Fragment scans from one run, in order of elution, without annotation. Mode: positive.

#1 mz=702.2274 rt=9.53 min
S, above 40% of base peak	359.0302 / 356.0714 / 355.0693 / 299.0593
M, 10-40%	429.0887 / 372.1021 / 371.0961 / 361.0293 / 357.0722 / 341.0189 / 297.0807 / 286.0082 / 285.0061 / 281.0518 / 267.0003 / 226.0421 / 225.0468 / 223.0642 / 167.0537 / 149.0464 / 73.0457
W, below 10%	700.4663 / 430.0855 / 373.0930 / 360.0325 / 342.0208 / 224.0689 / 211.0977

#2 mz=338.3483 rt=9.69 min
S, above 40% of base peak	121.1019 / 107.0849 / 100.0753 / 97.1011 / 95.0856 / 93.0694 / 83.0860 / 81.0695 / 79.0537 / 69.0697
M, 10-40%	156.1763 / 149.1313 / 142.1225 / 139.1120 / 135.1173 / 128.1092 / 125.0946 / 123.1167 / 122.1026 / 114.0907 / 111.1176 / 111.0796 / 109.1012 / 97.0643 / 91.0532 / 86.0595 / 71.0850 / 67.0540

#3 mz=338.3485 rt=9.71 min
S, above 40% of base peak	121.1011 / 111.0804 / 97.1012 / 95.0853 / 93.0695 / 83.0856 / 81.0697 / 69.0700
M, 10-40%	296.3316 / 177.1655 / 149.1315 / 135.1173 / 128.1079 / 125.0964 / 123.1158 / 114.0924 / 111.1172 / 109.1010 / 107.0853 / 100.0749 / 97.0647 / 86.0964 / 86.0596 / 83.0501 / 79.0538 / 71.0848 / 67.0543 / 65.0398

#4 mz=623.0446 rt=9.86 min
S, above 40% of base peak	540.0068
M, 10-40%	558.0179 / 477.9908 / 475.9959 / 455.9834 / 415.9685 / 413.9769 / 393.9719
W, below 10%	541.0056 / 457.9847 / 353.9532 / 351.9605 / 331.9553 / 290.9304 / 289.9403 / 287.9490

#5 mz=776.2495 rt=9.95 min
S, above 40% of base peak	429.0910 / 371.0977 / 359.0295 / 355.0709
M, 10-40%	503.1015 / 446.1287 / 431.0859 / 427.7580 / 416.0374 / 372.1150 / 361.0342 / 357.0668 / 356.0769 / 342.7734 / 341.0220 / 306.9055 / 299.0561 / 297.0856 / 284.8174 / 283.0548 / 281.0485 / 225.0626 / 223.0613

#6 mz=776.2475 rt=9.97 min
S, above 40% of base peak	371.1021 / 355.0712
M, 10-40%	445.1188 / 430.0913 / 429.0923 / 373.1012 / 372.1013 / 359.0301 / 357.0691 / 356.0709 / 301.0597 / 299.0603 / 281.0506 / 225.0440 / 223.0648
W, below 10%	505.1058 / 447.1248 / 446.1236 / 362.0263 / 361.0282 / 360.0292 / 343.0187 / 297.0820 / 285.0070 / 284.8150 / 266.9987 / 224.0649 / 149.0463

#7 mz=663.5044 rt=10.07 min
S, above 40% of base peak	607.3945 / 576.4685 / 552.3406 / 209.0796
M, 10-40%	645.5004 / 421.2589 / 335.1529 / 284.8103 / 165.0889 / 82.9453 / 64.9761

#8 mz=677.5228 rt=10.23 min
S, above 40% of base peak	675.4958 / 435.2814 / 338.3419 / 142.9397
M, 10-40%	674.5377 / 659.5025 / 590.4847 / 412.9917 / 312.9341 / 303.3147

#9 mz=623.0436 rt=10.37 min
S, above 40% of base peak	540.0077
M, 10-40%	558.0159 / 541.0104 / 477.9869 / 475.9923 / 455.9854 / 415.9744 / 413.9762 / 393.9705 / 351.9579 / 331.9524
W, below 10%	602.0181 / 559.0204 / 478.9906 / 353.9564 / 289.9423 / 274.9311 / 125.9920

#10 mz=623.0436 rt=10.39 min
S, above 40% of base peak	540.0054
M, 10-40%	558.0162 / 541.0113 / 477.9885 / 475.9944 / 455.9890 / 415.9695 / 393.9729
W, below 10%	559.0152 / 476.9966 / 457.9841 / 413.9760 / 395.9628 / 371.9651 / 354.9470 / 351.9587 / 333.9493 / 331.9554 / 289.9425 / 125.9912

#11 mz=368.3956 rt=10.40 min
S, above 40% of base peak	179.0721 / 115.9680 / 114.0901 / 102.0901 / 97.0628 / 88.0754 / 83.0852 / 74.0606
M, 10-40%	237.1092 / 223.0945 / 182.9176 / 165.0533 / 144.1414 / 71.0849

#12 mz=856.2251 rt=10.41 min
S, above 40% of base peak	430.0928 / 373.1013 / 372.1012 / 371.1010 / 357.0700 / 356.0718 / 355.0708
M, 10-40%	448.1187 / 447.1152 / 446.1220 / 445.1275 / 432.0851 / 431.0828 / 429.0854 / 374.0985 / 362.0331 / 361.0264 / 360.0274 / 359.0345 / 358.0652 / 301.0565 / 300.0619 / 299.0625 / 297.0865 / 281.0507 / 225.0554 / 223.0635 / 190.9041

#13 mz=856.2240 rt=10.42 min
S, above 40% of base peak	431.0847 / 373.1000 / 371.0997 / 357.0709 / 356.0697 / 355.0699
M, 10-40%	448.1188 / 447.1165 / 446.1175 / 445.1173 / 432.0869 / 430.0860 / 429.0911 / 374.1014 / 372.1023 / 361.0280 / 360.0327 / 359.0276 / 358.0681 / 303.0588 / 301.0616 / 300.0630 / 299.0601 / 282.0533 / 281.0486 / 225.0575 / 224.0654 / 223.0625

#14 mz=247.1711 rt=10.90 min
S, above 40% of base peak	124.0869
M, 10-40%	148.0874 / 107.0616
W, below 10%	165.1142 / 125.0914

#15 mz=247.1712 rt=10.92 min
S, above 40% of base peak	124.0869
M, 10-40%	148.0867 / 107.0589
W, below 10%	135.9676 / 133.9787 / 125.0931 / 76.9343 / 66.0347

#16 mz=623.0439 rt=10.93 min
S, above 40% of base peak	540.0081
M, 10-40%	558.0139 / 477.9864 / 475.9920 / 455.9868 / 415.9706 / 413.9777 / 393.9785 / 283.1121 / 148.9835
W, below 10%	621.5327 / 621.4075 / 541.0183 / 479.9894 / 414.9862 / 391.9755 / 352.9487 / 311.9445 / 311.1334 / 289.9462 / 270.9831 / 270.0049 / 253.1429 / 251.1306 / 223.0962 / 216.9230 / 184.9002

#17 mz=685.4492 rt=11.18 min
S, above 40% of base peak	457.2108 / 295.1519 / 291.1544 / 253.0999 / 226.9516
M, 10-40%	295.1243 / 275.1265 / 267.1228

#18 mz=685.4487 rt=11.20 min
S, above 40% of base peak	181.0850

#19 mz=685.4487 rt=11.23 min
S, above 40% of base peak	685.4360

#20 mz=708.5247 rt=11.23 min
S, above 40% of base peak	663.4562 / 607.3917 / 551.3290
M, 10-40%	665.4578 / 664.4589 / 608.3948 / 552.3371 / 496.2709 / 495.2702
W, below 10%	692.6928 / 666.4799 / 639.4046 / 609.4018 / 553.3399 / 551.2599 / 439.2114 / 285.1273 / 211.0919 / 184.8863

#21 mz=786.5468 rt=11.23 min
S, above 40% of base peak	663.4552 / 607.3937 / 124.0864 / 122.0954
M, 10-40%	784.1990 / 783.8770 / 664.4570 / 608.3972 / 552.3267 / 551.3278 / 495.2631 / 226.9560 / 125.0894 / 123.0993
W, below 10%	784.6353 / 783.5317 / 665.4510 / 609.4041 / 486.9839 / 411.1951 / 216.9213

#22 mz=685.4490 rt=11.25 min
S, above 40% of base peak	685.4362

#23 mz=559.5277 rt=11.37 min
S, above 40% of base peak	237.1039 / 236.1365 / 226.9511 / 216.9240 / 181.0859 / 175.0323 / 158.9649 / 148.9802 / 123.0409 / 80.9486

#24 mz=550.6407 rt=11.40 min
S, above 40% of base peak	251.0874 / 177.0858 / 90.9756
M, 10-40%	548.6157 / 547.3360 / 482.2809 / 295.1162 / 216.9265 / 156.9863

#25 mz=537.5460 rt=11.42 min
S, above 40% of base peak	282.2797
M, 10-40%	299.3031 / 283.2852 / 281.2961
W, below 10%	535.2401 / 369.7922 / 300.3148 / 295.1534 / 284.2857 / 237.1133 / 226.9526 / 193.0828 / 177.0862 / 175.0341 / 158.9629

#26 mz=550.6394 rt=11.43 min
S, above 40% of base peak	393.1894 / 349.2055 / 309.1386 / 298.3484 / 193.0853 / 158.9620 / 151.0259 / 90.9749 / 81.0695

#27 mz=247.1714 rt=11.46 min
S, above 40% of base peak	124.0869
M, 10-40%	148.0870 / 107.0589
W, below 10%	165.1137 / 125.0899 / 83.0614

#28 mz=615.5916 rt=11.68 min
S, above 40% of base peak	613.5519 / 613.4564 / 243.9381 / 226.9511 / 216.9229 / 158.9660
M, 10-40%	275.0536 / 257.0134 / 218.9137

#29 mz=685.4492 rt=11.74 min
S, above 40% of base peak	293.1352 / 226.9586 / 218.9188 / 209.0794 / 188.9958

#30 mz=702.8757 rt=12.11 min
S, above 40% of base peak	226.9510
M, 10-40%	362.9276 / 158.9634
W, below 10%	430.9124 / 362.8513 / 294.9383 / 227.9623 / 200.9523 / 90.9762

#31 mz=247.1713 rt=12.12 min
S, above 40% of base peak	124.0866
M, 10-40%	148.0866 / 107.0607
W, below 10%	165.1119 / 125.0890 / 83.0604 / 66.0347

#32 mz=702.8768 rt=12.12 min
S, above 40% of base peak	226.9518
M, 10-40%	362.9255 / 158.9631
W, below 10%	430.9142 / 294.9393 / 90.9768

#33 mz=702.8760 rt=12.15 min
S, above 40% of base peak	226.9520
M, 10-40%	687.3886 / 362.9268 / 158.9655
W, below 10%	699.3911 / 687.7842 / 687.5920 / 687.1864 / 678.7853 / 678.5843 / 678.3848 / 660.9664 / 660.7750 / 430.9127 / 294.9413 / 227.9567 / 188.1052 / 90.9762

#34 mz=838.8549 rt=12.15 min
S, above 40% of base peak	430.9128 / 362.9277 / 226.9522
M, 10-40%	566.8909 / 498.9006 / 294.9389 / 158.9628
W, below 10%	702.8638 / 634.8746 / 431.9170 / 363.9308 / 227.9575 / 177.1108 / 144.0767 / 90.9775

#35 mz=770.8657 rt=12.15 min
S, above 40% of base peak	362.9275 / 226.9521
M, 10-40%	430.9138 / 294.9382
W, below 10%	498.9077 / 431.9138 / 363.9321 / 228.9539 / 227.9550 / 221.1191 / 166.0904 / 158.9643 / 133.0852 / 90.9755

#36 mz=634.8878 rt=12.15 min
S, above 40% of base peak	226.9523
M, 10-40%	620.5104 / 227.9551 / 158.9638 / 90.9770
W, below 10%	628.0159 / 627.8503 / 625.7526 / 625.5523 / 625.3513 / 621.0123 / 620.8477 / 620.6747 / 620.3438 / 613.5026 / 613.3482 / 613.1790 / 613.0058 / 608.1334 / 598.5085 / 598.3314 / 362.9248 / 254.1415 / 210.1173 / 188.1030 / 177.1150 / 166.0905 / 133.0839

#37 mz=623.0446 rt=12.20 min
S, above 40% of base peak	540.0066
M, 10-40%	558.0183 / 541.0079 / 477.9889 / 475.9932 / 455.9866 / 413.9719 / 393.9713
W, below 10%	457.9838 / 415.9693 / 351.9613 / 333.9462

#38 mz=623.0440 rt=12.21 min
S, above 40% of base peak	540.0054 / 477.9895
M, 10-40%	558.0178 / 541.0106 / 475.9934 / 455.9898 / 415.9706 / 393.9744
W, below 10%	416.9564 / 413.9721 / 353.9571 / 351.9626 / 331.9512 / 289.9486

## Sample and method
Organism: Homo sapiens
Instrument: maXis
Preparation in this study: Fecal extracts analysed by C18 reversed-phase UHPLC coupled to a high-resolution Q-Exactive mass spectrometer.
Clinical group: inflammatory bowel disease
Material: feces
Study: IBD Severity Part 2 Human Samples
Accession: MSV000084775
